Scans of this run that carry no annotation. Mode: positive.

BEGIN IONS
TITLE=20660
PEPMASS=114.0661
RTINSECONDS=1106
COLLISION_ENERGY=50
44.0493 84
62.9027 40
68.0496 96
76.9792 36
114.0664 100
END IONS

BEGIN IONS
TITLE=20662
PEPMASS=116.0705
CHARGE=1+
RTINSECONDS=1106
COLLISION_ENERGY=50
70.0650 100
116.0706 22
END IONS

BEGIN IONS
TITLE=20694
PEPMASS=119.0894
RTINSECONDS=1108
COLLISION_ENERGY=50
72.0808 43
73.0843 100
74.0602 38
94.9018 37
116.9925 37
END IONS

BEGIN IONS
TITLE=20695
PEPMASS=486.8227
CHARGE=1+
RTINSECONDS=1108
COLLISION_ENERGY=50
112.1466 85
383.0196 91
407.8129 93
425.8293 100
END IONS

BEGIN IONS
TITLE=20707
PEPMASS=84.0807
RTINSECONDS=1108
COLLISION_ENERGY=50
56.0494 37
84.0806 100
END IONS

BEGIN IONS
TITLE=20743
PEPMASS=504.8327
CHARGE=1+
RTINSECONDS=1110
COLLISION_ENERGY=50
88.3743 27
117.5089 31
228.4011 88
228.4334 100
361.8345 25
397.9742 26
END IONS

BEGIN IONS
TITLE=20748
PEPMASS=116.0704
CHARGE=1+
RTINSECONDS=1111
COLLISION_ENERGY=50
70.0650 100
116.0705 23
END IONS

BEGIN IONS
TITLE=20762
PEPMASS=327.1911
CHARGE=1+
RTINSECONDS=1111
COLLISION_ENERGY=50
70.9419 41
114.0550 100
144.9532 48
182.1183 53
END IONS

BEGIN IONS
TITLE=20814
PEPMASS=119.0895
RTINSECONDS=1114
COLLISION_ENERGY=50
45.5342 34
47.5410 30
66.5398 35
73.0839 100
95.5248 36
END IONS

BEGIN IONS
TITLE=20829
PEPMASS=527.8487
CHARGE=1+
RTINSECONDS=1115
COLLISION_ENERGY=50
91.0783 65
295.2206 100
304.3404 63
311.1646 67
END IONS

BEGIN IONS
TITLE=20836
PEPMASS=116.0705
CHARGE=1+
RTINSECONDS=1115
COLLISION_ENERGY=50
70.0651 100
116.0705 23
END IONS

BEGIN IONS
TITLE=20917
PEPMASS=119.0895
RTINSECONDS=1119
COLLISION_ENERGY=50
72.0804 47
73.0842 100
111.0220 34
117.2588 30
END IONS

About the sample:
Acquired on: Thermo Orbitrap Exploris 240
This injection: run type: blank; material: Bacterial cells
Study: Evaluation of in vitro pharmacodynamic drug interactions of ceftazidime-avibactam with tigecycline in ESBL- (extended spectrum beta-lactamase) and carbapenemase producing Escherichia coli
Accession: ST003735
